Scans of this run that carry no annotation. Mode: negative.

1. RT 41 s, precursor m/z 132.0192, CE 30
77.0132	100
91.0291	30

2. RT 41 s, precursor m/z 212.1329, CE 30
148.1121	100
146.0965	43
141.0004	31
92.0493	30
136.0427	20
156.0116	18
134.0268	6

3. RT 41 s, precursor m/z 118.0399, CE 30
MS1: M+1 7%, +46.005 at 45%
118.0397	100
100.9248	85
91.0289	55
107.1321	11
87.0213	10

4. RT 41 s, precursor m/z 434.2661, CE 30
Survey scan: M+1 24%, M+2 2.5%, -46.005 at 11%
374.2450	100
388.2595	7

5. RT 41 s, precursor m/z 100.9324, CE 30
100.9323	100
88.0526	3

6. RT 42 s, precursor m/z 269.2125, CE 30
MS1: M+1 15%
269.2130	100
77.1098	1

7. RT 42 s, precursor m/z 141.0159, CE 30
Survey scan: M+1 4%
141.0195	100
141.0449	34

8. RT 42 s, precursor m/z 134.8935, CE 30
134.8936	100
99.9248	2
86.9394	1

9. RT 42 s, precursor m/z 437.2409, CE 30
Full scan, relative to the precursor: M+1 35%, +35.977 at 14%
215.8498	100
110.2738	21
232.5289	21
97.8479	20
260.2292	19
80.8239	19
135.0104	18

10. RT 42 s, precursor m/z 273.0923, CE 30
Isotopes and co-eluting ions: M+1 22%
93.0333	100
273.0923	85

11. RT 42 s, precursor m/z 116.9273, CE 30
116.9272	100
99.9246	22
90.0084	2

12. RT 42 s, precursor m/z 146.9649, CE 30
84.4062	100
139.8563	93
101.2526	90
93.6908	80

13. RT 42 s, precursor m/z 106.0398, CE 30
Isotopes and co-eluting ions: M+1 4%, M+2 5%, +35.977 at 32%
106.0399	100
79.0291	3
72.1451	2

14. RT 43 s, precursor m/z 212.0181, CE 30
148.1122	100
146.0965	40
141.0005	25
92.0493	25
156.0113	21
136.0428	18
134.0268	6

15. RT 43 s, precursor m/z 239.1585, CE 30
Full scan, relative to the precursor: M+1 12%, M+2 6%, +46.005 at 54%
239.1587	100
223.0281	1
116.9715	1
153.0007	1
144.8508	1

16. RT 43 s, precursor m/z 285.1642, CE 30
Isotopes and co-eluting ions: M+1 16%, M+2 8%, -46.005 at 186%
239.1586	100
202.9878	31
174.9916	9
218.7589	7
179.9094	5
114.9398	4

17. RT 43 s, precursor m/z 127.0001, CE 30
94.3548	100
101.8997	96
89.6137	85
103.8137	84
109.4309	80
83.8111	77

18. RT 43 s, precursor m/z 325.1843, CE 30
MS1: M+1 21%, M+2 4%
325.1843	100
183.0114	4

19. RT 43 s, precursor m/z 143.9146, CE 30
99.9245	100
143.9144	9
129.0318	2

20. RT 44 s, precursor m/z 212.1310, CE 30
148.1122	100
146.0964	44
141.0005	30
92.0493	29
136.0428	24
156.0117	16

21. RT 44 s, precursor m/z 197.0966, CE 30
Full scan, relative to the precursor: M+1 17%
197.0967	100
182.0730	22
170.0348	1
104.0582	1

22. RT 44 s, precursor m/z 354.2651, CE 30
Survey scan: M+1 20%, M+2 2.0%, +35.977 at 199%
99.9247	100
340.8252	25
112.0197	23
117.1222	23

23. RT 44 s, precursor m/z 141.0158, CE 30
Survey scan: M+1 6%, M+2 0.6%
141.0194	100
81.8803	36
95.0034	36

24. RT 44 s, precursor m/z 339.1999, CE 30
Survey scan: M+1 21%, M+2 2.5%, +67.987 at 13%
339.1999	100
174.9917	3
183.0116	3
156.1571	1
92.9265	1

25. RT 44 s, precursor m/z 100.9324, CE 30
100.9322	100
70.0461	3

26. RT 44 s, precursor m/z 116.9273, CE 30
116.9272	100
99.9246	21
90.0082	2

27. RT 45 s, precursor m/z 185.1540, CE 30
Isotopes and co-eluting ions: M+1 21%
185.1541	100
140.8966	7
135.9444	5

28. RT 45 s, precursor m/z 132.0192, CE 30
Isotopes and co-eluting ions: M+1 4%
77.0134	100
91.0289	50
93.9050	27
123.1326	26

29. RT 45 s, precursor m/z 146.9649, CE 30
114.8801	100
80.4365	96

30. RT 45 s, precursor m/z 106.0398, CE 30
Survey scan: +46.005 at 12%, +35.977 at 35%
106.0398	100
74.0108	3

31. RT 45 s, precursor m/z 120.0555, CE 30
120.0555	100
101.0598	5
70.1028	5

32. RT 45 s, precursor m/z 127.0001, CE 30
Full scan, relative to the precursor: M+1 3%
75.5304	100
105.0815	95

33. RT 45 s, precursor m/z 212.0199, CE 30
148.1121	100
146.0965	49
141.0005	29
92.0494	28
136.0426	21
156.0115	18
134.0271	5

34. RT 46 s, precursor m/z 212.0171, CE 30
148.1122	100
146.0965	45
141.0005	34
92.0492	24
136.0426	21
156.0112	20

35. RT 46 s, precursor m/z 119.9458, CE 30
79.0287	100
86.6931	100
84.2404	92
102.4275	88

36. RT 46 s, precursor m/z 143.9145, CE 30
99.9246	100
143.9144	13

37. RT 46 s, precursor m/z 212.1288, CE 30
148.1122	100
146.0964	49
141.0004	28
92.0493	26
136.0425	20
156.0115	19
134.0270	7

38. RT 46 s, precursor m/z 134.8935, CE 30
134.8936	100
99.9248	2
115.0092	1
106.1106	1

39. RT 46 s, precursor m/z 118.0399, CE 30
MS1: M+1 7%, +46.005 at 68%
118.0401	100
91.0289	63
100.9248	47

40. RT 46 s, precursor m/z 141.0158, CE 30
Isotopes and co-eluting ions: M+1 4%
141.0197	100
72.5978	18
94.2297	17
121.5139	16

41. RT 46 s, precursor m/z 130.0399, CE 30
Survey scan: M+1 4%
130.0401	100
89.0132	40
85.9875	11

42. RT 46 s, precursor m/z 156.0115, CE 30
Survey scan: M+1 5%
156.0115	100
92.0493	42
78.9719	3
129.0440	3
79.9797	2
107.9283	1

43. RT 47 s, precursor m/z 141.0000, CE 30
135.8036	100
108.6543	87
95.9795	77

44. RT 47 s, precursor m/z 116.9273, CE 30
116.9272	100
99.9246	23
90.0085	2

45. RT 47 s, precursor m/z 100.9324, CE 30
100.9323	100
99.9246	85
100.9247	16
100.9664	4

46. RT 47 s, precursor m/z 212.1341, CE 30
148.1122	100
146.0965	47
92.0493	32
141.0005	30
136.0426	19
156.0113	18

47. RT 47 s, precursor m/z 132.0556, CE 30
132.0559	100
77.0132	84
91.0288	33
123.1617	24
105.0445	22
110.1431	19

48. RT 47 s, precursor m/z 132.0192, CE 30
91.0293	100
77.0132	83
132.0196	64

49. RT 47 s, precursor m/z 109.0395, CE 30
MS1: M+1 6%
109.0398	100
82.0284	39
85.7087	11
70.5725	10
71.3633	10

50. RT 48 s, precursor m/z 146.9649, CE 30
80.1263	100
77.3694	94
81.2377	90
77.3860	84
80.4351	81

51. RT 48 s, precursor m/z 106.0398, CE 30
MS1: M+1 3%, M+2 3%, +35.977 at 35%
106.0399	100
73.1417	2

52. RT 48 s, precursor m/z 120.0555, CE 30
120.0555	100
71.6314	5
70.6125	4
108.1947	4
82.2083	4

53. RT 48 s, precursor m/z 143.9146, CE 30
99.9246	100
143.9146	15
106.0075	3
74.0212	3

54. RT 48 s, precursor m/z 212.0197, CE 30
148.1122	100
146.0965	46
92.0494	31
141.0005	30
136.0427	23
156.0112	19
134.0269	7

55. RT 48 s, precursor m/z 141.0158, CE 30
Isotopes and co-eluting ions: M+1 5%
114.0086	100
71.4779	96
89.8015	91
92.3738	89
124.3492	87

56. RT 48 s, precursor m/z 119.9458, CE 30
79.0285	100
88.1054	94

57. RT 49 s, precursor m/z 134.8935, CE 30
134.8936	100
99.9245	3

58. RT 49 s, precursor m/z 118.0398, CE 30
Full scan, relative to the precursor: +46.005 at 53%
118.0398	100
100.9250	56
91.0288	41
98.0393	7

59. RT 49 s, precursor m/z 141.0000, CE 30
114.0082	100
80.8528	90
109.5321	75

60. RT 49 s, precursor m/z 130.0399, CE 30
130.0401	100
89.0133	18

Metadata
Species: Homo sapiens
MS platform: Thermo Q Exactive HF hybrid Orbitrap
Preparation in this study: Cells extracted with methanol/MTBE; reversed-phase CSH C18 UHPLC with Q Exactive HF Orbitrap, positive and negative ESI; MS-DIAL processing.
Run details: genotype: HADHA mutant; time: 6 days; treatment: fatty acid supplementation; material: iPSC-derived cardiomyocytes; method: reversed phase C18, negative mode; mass range: lowmz
Data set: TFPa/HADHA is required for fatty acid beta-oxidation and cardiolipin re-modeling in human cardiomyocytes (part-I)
